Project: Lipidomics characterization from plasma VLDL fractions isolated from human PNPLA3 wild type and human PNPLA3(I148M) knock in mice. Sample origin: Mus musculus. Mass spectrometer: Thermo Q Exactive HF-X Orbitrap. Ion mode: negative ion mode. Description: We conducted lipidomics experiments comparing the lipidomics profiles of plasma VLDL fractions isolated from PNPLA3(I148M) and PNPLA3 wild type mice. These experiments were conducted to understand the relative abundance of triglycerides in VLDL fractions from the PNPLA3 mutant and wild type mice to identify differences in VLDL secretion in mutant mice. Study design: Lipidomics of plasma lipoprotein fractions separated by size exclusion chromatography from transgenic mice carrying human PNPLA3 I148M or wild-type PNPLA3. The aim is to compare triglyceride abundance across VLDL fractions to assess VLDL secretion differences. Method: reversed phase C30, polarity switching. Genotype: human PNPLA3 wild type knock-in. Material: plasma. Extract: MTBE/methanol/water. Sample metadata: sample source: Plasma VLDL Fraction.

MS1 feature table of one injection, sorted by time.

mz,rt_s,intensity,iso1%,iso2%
458.8945,579,5.6e4,-,-
384.9484,580,7.5e4,-,-
590.8986,580,5.8e4,-,-
311.1690,581,7.8e4,-,-
500.9066,582,6.3e4,-,-
208.0725,583,9.1e4,-,-
243.0604,585,7.2e4,-,-
301.5268,585,6.7e4,-,-
602.8534,585,6.5e4,-,-
540.8577,586,1.0e5,-,-
249.1173,586,1.0e5,-,-
372.1139,586,1.0e5,-,-
248.8264,586,8.4e4,-,-
230.0415,586,6.2e4,-,-
285.9094,587,7.6e4,-,-
287.0693,587,6.2e4,-,-
236.1055,587,5.8e4,-,-
304.9144,588,7.3e4,-,-
456.8981,588,5.6e4,-,-
624.8594,589,8.0e4,-,-
690.7823,590,4.5e4,-,-
294.9540,591,1.1e5,-,-
267.0679,591,6.3e4,-,-
247.7947,592,1.1e5,-,-
346.9972,592,7.6e4,-,-
237.0757,592,7.3e4,-,-
616.8688,592,4.8e4,-,-
249.0094,593,1.5e5,-,-
311.1693,593,7.5e4,-,-
249.9638,594,9.7e4,-,-
652.8281,594,7.1e4,-,-
552.9426,594,7.0e4,-,-
231.0485,594,6.1e4,-,-
568.8928,594,7.4e4,-,-
590.8978,594,6.0e4,-,-
248.9370,596,1.2e5,-,-
299.0978,596,6.9e4,-,-
403.0932,597,8.8e4,-,-
359.1087,597,7.8e4,-,-
219.0984,597,7.0e4,-,-
362.9415,597,6.0e4,-,-
610.8425,599,9.2e4,-,-
249.1169,599,8.6e4,-,-
330.1118,599,8.0e4,-,-
250.1603,600,9.2e4,-,-
353.9547,601,8.8e4,-,-
484.9548,601,8.4e4,-,-
367.1351,601,7.0e4,-,-
343.1241,601,6.8e4,-,-
249.9640,603,8.6e4,-,-
735.5820,604,5.9e4,-,-
249.2164,607,5.4e4,-,-
262.9895,608,1.0e5,-,-
458.8945,608,6.2e4,-,-
231.0485,609,6.2e4,-,-
582.9084,611,7.0e4,-,-
769.5720,612,1.2e5,59,-
550.8807,612,9.8e4,-,-
301.5278,612,5.8e4,-,-
702.5881,613,1.6e5,-,-
299.0980,614,7.2e4,-,-
362.9416,614,7.1e4,-,-
294.9539,614,6.5e4,-,-
224.9270,615,1.4e5,-,-
582.8818,616,7.6e4,-,-
770.9599,616,6.0e4,-,-
267.0679,617,9.1e4,-,-
219.0984,617,5.8e4,-,-
726.6458,617,8.6e4,-,-
372.1274,617,8.5e4,-,-
688.9588,617,7.8e4,-,-
250.1604,618,9.6e4,-,-
640.8101,618,9.1e4,-,-
247.7947,618,9.0e4,-,-
330.1118,618,7.7e4,-,-
552.9420,618,7.3e4,-,-
548.8835,618,6.3e4,-,-
249.9639,619,8.3e4,-,-
249.1205,620,7.6e4,-,-
642.8070,620,6.8e4,-,-
507.2067,621,6.5e4,-,-
652.8286,623,7.6e4,-,-
253.1447,623,7.1e4,-,-
814.6018,623,6.8e4,-,-
224.9245,625,1.4e5,-,-
453.4318,625,6.4e4,-,-
624.8598,626,7.6e4,-,-
369.1030,626,5.5e4,-,-
638.8126,626,5.2e4,-,-
236.9299,627,8.0e4,-,-
249.9639,628,8.7e4,-,-
294.9540,628,8.6e4,-,-
384.9486,628,7.2e4,-,-
212.9648,628,6.5e4,-,-
230.0415,628,6.2e4,-,-
267.0678,629,8.0e4,-,-
239.0670,629,6.6e4,-,-
248.8293,630,1.2e5,-,-
367.1348,630,7.8e4,-,-
688.9580,630,6.7e4,-,-
